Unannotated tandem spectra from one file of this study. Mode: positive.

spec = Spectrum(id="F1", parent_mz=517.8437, peaks=[(499.3171, 3), (102.1286, 40), (84.9604, 100), (69.0705, 5)])

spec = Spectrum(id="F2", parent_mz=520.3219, peaks=[(499.3184, 100)])

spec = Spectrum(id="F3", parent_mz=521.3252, peaks=[(499.3171, 7), (476.3029, 28), (163.0175, 4), (102.1286, 100), (69.0705, 12)])

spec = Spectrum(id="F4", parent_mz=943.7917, peaks=[(430.9183, 2), (362.9291, 4), (242.9272, 9), (226.9533, 62), (174.9393, 2), (158.9652, 32), (106.9513, 11), (90.9770, 100)])

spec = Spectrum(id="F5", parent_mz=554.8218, peaks=[(542.3403, 3), (520.3271, 4), (498.3145, 3), (185.0775, 3), (184.0742, 100), (133.0868, 3), (89.0605, 6), (84.9604, 3), (57.0708, 3)])

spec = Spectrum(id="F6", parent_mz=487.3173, peaks=[(102.1285, 40), (84.9605, 100)])

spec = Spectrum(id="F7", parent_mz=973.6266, peaks=[(973.6410, 21), (929.6099, 59), (885.5862, 60), (586.8684, 27), (586.3678, 49), (577.5181, 4), (564.8554, 42), (564.3537, 69), (542.8428, 50), (542.3407, 88), (520.8299, 49), (520.3281, 100), (499.3162, 4), (498.8153, 44), (498.3142, 83), (476.8024, 20), (476.3022, 47), (84.9605, 89)])

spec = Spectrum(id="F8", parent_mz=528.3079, peaks=[(520.3276, 4), (498.3146, 3), (185.0777, 3), (184.0742, 100), (84.9605, 3)])

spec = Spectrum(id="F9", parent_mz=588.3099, peaks=[(184.0742, 100), (84.9605, 3)])

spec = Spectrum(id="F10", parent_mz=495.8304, peaks=[(84.9605, 100)])

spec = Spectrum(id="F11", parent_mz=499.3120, peaks=[(499.3162, 12), (387.2922, 3), (102.1283, 100), (69.0705, 6)])

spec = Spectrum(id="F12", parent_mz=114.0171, peaks=[(102.1283, 100), (102.0676, 2), (83.0864, 14), (80.0549, 3)])

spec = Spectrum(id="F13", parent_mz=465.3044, peaks=[(84.9604, 100)])

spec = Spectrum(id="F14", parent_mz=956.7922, peaks=[(430.9183, 2), (362.9291, 4), (242.9272, 9), (226.9533, 62), (174.9393, 2), (158.9652, 32), (106.9513, 11), (90.9770, 100)])

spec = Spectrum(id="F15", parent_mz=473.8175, peaks=[(84.9604, 100)])

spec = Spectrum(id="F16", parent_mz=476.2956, peaks=[(476.3020, 72), (85.1021, 75), (71.0864, 100)])

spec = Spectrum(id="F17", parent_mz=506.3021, peaks=[(498.3144, 2), (185.0775, 3), (184.0743, 100), (133.0869, 4), (89.0604, 7), (84.9605, 3), (71.0864, 2), (57.0707, 3)])

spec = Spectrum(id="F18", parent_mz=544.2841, peaks=[(339.2898, 6), (321.2125, 7), (104.1072, 10), (102.1283, 40), (84.9604, 100), (83.0864, 5)])

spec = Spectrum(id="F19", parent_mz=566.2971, peaks=[(321.2117, 6), (102.1282, 40), (84.9605, 100)])

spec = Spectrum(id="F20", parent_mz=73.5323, peaks=[(69.0707, 3), (57.0707, 100)])

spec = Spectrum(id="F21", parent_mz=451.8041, peaks=[(84.9605, 100)])

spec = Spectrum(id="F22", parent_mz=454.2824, peaks=[(177.1128, 35), (85.1019, 78), (71.0864, 100)])

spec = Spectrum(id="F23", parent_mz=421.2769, peaks=[(124.9997, 13), (95.0863, 100), (81.0710, 43)])

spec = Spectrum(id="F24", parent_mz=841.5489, peaks=[(841.5569, 73), (797.5299, 96), (753.5026, 100), (95.0862, 3), (84.9606, 42)])

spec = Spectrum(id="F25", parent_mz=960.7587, peaks=[(242.9272, 7), (232.8985, 3), (226.9533, 46), (218.9218, 3), (216.9246, 13), (174.9395, 2), (158.9652, 28), (106.9513, 11), (90.9770, 100)])

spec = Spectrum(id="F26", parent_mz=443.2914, peaks=[(124.9997, 100), (102.0675, 85)])

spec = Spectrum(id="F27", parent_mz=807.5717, peaks=[(797.5298, 5), (185.0778, 3), (184.0741, 100), (133.0866, 4), (89.0605, 8), (85.1021, 3), (84.9605, 3), (71.0863, 2), (57.0708, 4)])

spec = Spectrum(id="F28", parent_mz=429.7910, peaks=[(95.0862, 7), (84.9606, 100)])

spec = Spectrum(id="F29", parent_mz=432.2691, peaks=[(124.9997, 21), (95.0862, 100), (81.0710, 41)])

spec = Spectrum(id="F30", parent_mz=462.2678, peaks=[(454.7909, 33), (454.2865, 100), (401.2882, 33), (387.2915, 40), (364.2628, 27), (337.1106, 12), (264.2696, 30), (163.0167, 30), (146.9831, 84), (124.9997, 34), (81.0710, 67), (69.0706, 100)])

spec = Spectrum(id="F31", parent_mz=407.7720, peaks=[(98.9632, 4), (95.0863, 7), (86.0973, 53), (84.9605, 100), (81.0708, 3)])

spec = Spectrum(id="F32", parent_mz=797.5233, peaks=[(797.5294, 74), (753.5024, 100), (709.4756, 64), (95.0863, 2), (84.9605, 32)])

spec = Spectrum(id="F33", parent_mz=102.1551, peaks=[(95.0865, 2), (89.0604, 100), (87.0449, 6), (85.1019, 37), (84.9604, 31), (71.0862, 28), (57.0707, 44)])

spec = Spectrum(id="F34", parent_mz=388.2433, peaks=[(124.9993, 100)])

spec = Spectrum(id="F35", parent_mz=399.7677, peaks=[(321.2146, 100)])

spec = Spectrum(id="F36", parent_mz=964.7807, peaks=[(242.9272, 7), (226.9533, 46), (174.9395, 2), (158.9652, 28), (106.9513, 11), (90.9770, 100)])

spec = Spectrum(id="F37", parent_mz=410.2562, peaks=[(95.0865, 7), (87.0449, 21), (84.9604, 100)])

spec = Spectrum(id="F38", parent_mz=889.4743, peaks=[(885.5859, 18), (841.5579, 28), (797.5294, 44), (753.5020, 86), (709.4755, 100), (564.3553, 9), (542.8416, 6), (542.3418, 12), (520.8301, 7), (520.3277, 13), (498.8150, 6), (498.3152, 12), (84.9604, 22)])

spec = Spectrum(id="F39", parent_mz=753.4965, peaks=[(753.5022, 71), (709.4756, 100), (665.4492, 70), (177.1133, 12), (87.0445, 5), (85.1021, 14), (84.9606, 19), (71.0863, 16)])

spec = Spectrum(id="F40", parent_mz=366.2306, peaks=[(321.2121, 6), (95.0865, 6), (84.9604, 100)])

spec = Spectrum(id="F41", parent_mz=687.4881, peaks=[(665.4492, 100), (621.4229, 43), (520.8294, 5), (520.3281, 10), (498.3145, 8), (177.1133, 13), (87.0446, 6), (84.9604, 19)])

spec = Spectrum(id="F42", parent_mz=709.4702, peaks=[(709.4755, 100), (665.4492, 92), (621.4229, 40), (177.1133, 12), (133.0869, 40), (89.0604, 69), (87.0446, 5), (85.1021, 14), (84.9604, 17), (71.0864, 16)])

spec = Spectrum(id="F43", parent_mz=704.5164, peaks=[(665.4493, 15), (185.0777, 3), (184.0741, 100), (133.0869, 6), (89.0604, 10), (85.1019, 3), (84.9604, 2), (71.0863, 2), (57.0707, 4)])

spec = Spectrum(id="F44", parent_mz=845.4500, peaks=[(841.5582, 3), (797.5298, 4), (753.5019, 9), (709.4755, 14), (665.4492, 13), (185.0777, 3), (184.0742, 100), (133.0869, 6), (89.0604, 10), (85.1021, 4), (84.9604, 2), (71.0864, 2), (57.0707, 4)])

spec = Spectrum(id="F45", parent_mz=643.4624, peaks=[(621.4224, 100), (577.3968, 52), (177.1134, 14), (141.1646, 4), (133.0869, 51), (89.0603, 85), (87.0445, 5), (85.1019, 17), (71.0863, 20)])

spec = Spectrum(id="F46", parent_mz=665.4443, peaks=[(665.4493, 100), (621.4224, 81), (577.3968, 42), (533.3717, 16), (177.1134, 12), (141.1646, 3), (133.0869, 41), (89.0603, 68), (87.0445, 4), (85.1019, 13), (84.9606, 15), (71.0863, 16), (57.0708, 24)])

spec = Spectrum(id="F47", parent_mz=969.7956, peaks=[(242.9272, 9), (226.9533, 62), (174.9393, 2), (158.9652, 32), (106.9513, 11), (90.9770, 100)])

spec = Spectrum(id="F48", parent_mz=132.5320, peaks=[(102.1284, 7), (89.0603, 100), (87.0449, 6), (85.1019, 29), (84.9605, 20), (71.0862, 23), (57.0709, 33)])

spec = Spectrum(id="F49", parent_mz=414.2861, peaks=[(321.2107, 7), (319.1989, 5), (84.9605, 100)])

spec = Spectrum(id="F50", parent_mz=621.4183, peaks=[(621.4225, 100), (577.3967, 91), (533.3704, 59), (489.3436, 24), (177.1134, 14), (141.1648, 4), (133.0868, 50), (89.0603, 90), (87.0449, 6), (85.1019, 16), (84.9605, 15), (71.0861, 19), (57.0708, 27)])

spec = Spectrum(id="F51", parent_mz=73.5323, peaks=[(71.0861, 69), (57.0708, 100)])
